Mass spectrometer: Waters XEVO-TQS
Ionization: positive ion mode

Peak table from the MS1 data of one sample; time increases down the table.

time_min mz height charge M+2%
1.48 134.002 5.2e6 - -
1.48 134.130 5.2e6 - -
1.48 114.213 4.9e6 - -
1.48 141.878 3.6e6 - -
1.48 178.636 3.5e6 - -
1.48 96.794 3.0e6 - -
1.48 142.070 2.9e6 - -
1.51 239.149 1.2e7 - -
1.51 238.829 9.6e6 - -
1.51 239.085 9.4e6 - -
1.51 238.701 9.1e6 - -
1.51 239.277 8.7e6 - -
1.51 239.021 8.3e6 - -
1.51 239.341 8.0e6 - -
1.51 239.213 7.4e6 - -
1.51 239.405 6.9e6 - -
1.51 239.469 6.2e6 - -
1.51 134.194 5.4e6 - -
1.51 86.612 5.4e6 - -
1.51 84.754 5.1e6 - -
1.51 113.893 4.2e6 - -
1.51 84.562 4.1e6 - -
1.51 84.626 3.8e6 - -
1.51 134.322 3.7e6 - -
1.51 127.085 3.4e6 - -
1.51 221.668 3.1e6 - -
1.55 87.124 8.8e6 - -
1.55 86.868 7.8e6 - -
1.55 87.188 7.8e6 - -
1.55 87.252 7.6e6 - -
1.55 86.740 7.4e6 - -
1.55 86.804 6.7e6 - -
1.55 87.316 6.4e6 - -
1.55 84.882 6.3e6 - -
1.55 87.380 5.6e6 - -
1.55 149.819 4.8e6 - -
1.55 86.548 3.8e6 - -
1.55 97.947 3.7e6 - -
1.55 129.967 3.5e6 - -
1.55 222.948 3.2e6 - -
1.55 127.021 3.2e6 - -
1.55 179.148 3.0e6 - -
1.55 142.967 2.7e6 - -
1.55 139.189 2.6e6 - -
1.55 126.893 2.5e6 - -
1.55 100.573 2.3e6 - -
1.58 227.110 1.0e8 - -
1.58 227.239 9.7e7 - -
1.58 227.303 9.7e7 - -
1.58 227.046 9.5e7 - -
1.58 227.175 9.5e7 - -
1.58 226.982 9.5e7 - -
1.58 226.854 8.9e7 - -
1.58 226.918 8.5e7 - -
1.58 226.790 8.2e7 - -
1.58 227.367 7.8e7 - -
1.58 226.726 7.7e7 - -
1.58 227.431 7.2e7 - -
1.58 226.662 5.6e7 - -
1.58 227.495 5.2e7 - -
1.58 227.559 3.8e7 - -
1.58 131.056 2.8e7 - -
1.58 131.312 2.6e7 - -
1.58 226.598 2.6e7 - -
1.58 130.992 2.5e7 - -
1.58 131.184 2.5e7 - -
1.58 131.248 2.3e7 - -
1.58 131.120 2.1e7 - -
1.58 227.623 1.9e7 - -
1.58 131.376 1.7e7 - -
1.58 228.007 1.6e7 - -
1.58 228.263 1.6e7 - -
1.58 228.135 1.6e7 - -
1.58 227.943 1.5e7 - -
1.58 228.071 1.5e7 - -
1.58 227.687 1.5e7 - -
1.58 228.199 1.5e7 - -
1.58 228.327 1.3e7 - -
1.58 228.391 1.2e7 - -
1.58 227.879 1.2e7 - -
1.58 228.455 1.0e7 - -
1.58 228.519 1.0e7 - -
1.58 227.751 9.6e6 - -
1.58 111.844 5.7e6 - -
1.58 113.765 5.6e6 - -
1.58 114.149 5.3e6 - -
1.58 101.149 5.3e6 - -
1.58 114.341 5.2e6 - -
1.58 129.007 4.6e6 - -
1.58 100.829 4.3e6 - -
1.58 113.637 4.0e6 - -
1.58 100.765 4.0e6 - -
1.58 143.159 4.0e6 - -
1.58 113.701 3.9e6 - -
1.58 235.755 3.9e6 - -
1.58 128.558 3.7e6 - -
1.58 177.547 3.5e6 - -
1.58 100.701 3.3e6 - -
1.58 132.208 3.2e6 - -
1.58 127.341 3.1e6 - -
1.58 141.110 2.9e6 - -
1.58 138.676 2.7e6 - -
1.58 69.832 2.6e6 - -
1.58 126.765 2.5e6 - -
1.58 141.814 2.4e6 - -
1.58 100.637 2.1e6 - -
1.61 131.440 1.0e7 - -
1.61 127.790 6.8e6 - -
1.61 113.957 5.8e6 - -
1.61 179.084 5.1e6 - -
1.61 85.139 4.3e6 - -
1.61 139.893 2.7e6 - -
1.61 181.902 2.7e6 - -
1.61 138.804 2.4e6 - -
1.65 194.581 5.5e6 - -
1.65 101.021 4.4e6 - -
1.65 96.730 4.0e6 - -
1.65 179.212 3.5e6 - -
1.65 70.089 2.7e6 - -
1.65 141.686 2.4e6 - -
1.68 130.736 2.9e7 - -
1.68 130.672 2.5e7 - -
1.68 282.947 1.6e7 - -
1.68 130.543 1.4e7 - -
1.68 283.267 1.4e7 - -
1.68 283.139 1.3e7 - -
1.68 283.203 1.3e7 - -
1.68 283.395 1.2e7 - -
1.68 283.331 1.1e7 - -
1.68 282.755 1.1e7 - -
1.68 283.011 1.1e7 - -
1.68 282.819 1.1e7 - -
1.68 283.075 1.0e7 - -
1.68 282.691 9.9e6 - -
1.68 282.883 9.3e6 - -
1.68 283.459 9.0e6 - -
1.68 195.221 6.6e6 - -
1.68 195.029 6.3e6 - -
1.68 194.965 6.2e6 - -
1.68 194.645 6.1e6 - -
1.68 171.080 5.2e6 - -
1.68 130.479 4.8e6 - -
1.68 149.627 4.1e6 - -
1.68 149.691 4.1e6 - -
1.68 101.277 3.8e6 - -
1.68 221.732 3.4e6 - -
1.68 132.977 3.3e6 - -
1.68 101.341 3.0e6 - -
1.68 176.779 2.9e6 - -
1.68 176.651 2.3e6 - -
1.72 127.918 8.8e6 - -
1.72 195.093 8.5e6 - -
1.72 127.854 7.4e6 - -
1.72 86.932 7.4e6 - -
1.72 195.285 7.1e6 - -
1.72 195.157 6.7e6 - -
1.72 194.773 6.1e6 - -
1.72 194.837 6.0e6 - -
1.72 194.709 5.9e6 - -
1.72 194.901 5.9e6 - -
1.72 195.413 4.9e6 - -
1.72 126.381 4.9e6 - -
1.72 195.349 4.9e6 - -
1.72 150.203 4.9e6 - -
1.72 97.178 4.4e6 - -
1.72 97.755 4.0e6 - -
1.72 96.922 3.8e6 - -
1.72 152.957 3.7e6 - -
1.72 98.203 3.5e6 - -
1.72 153.982 3.3e6 - -
1.72 69.960 2.9e6 - -
1.72 153.021 2.7e6 - -
1.72 222.884 2.6e6 - -
1.72 69.256 2.4e6 - -
1.75 149.947 6.2e6 - -
1.75 150.267 4.9e6 - -
1.75 98.075 4.0e6 - -
1.75 252.083 3.5e6 - -
1.75 150.395 3.4e6 - -
1.75 193.748 2.8e6 - -
1.78 111.011 1.3e7 - -
1.78 112.036 5.6e6 - -
1.78 328.216 4.8e6 - -
1.78 113.317 4.6e6 - -
1.78 171.400 4.0e6 - -
1.78 98.267 3.6e6 - -
1.78 96.986 3.6e6 - -
1.78 153.085 3.3e6 - -
1.78 221.155 2.9e6 - -
1.78 171.464 2.7e6 - -
1.78 220.643 2.2e6 - -
1.82 344.287 2.1e7 - -
1.82 344.223 2.1e7 - -
1.82 344.351 2.1e7 - -
1.82 110.755 1.7e7 - -
1.82 111.139 1.7e7 - -
1.82 110.947 1.7e7 - -
1.82 111.075 1.7e7 - -
1.82 110.819 1.6e7 - -
1.82 110.883 1.6e7 - -
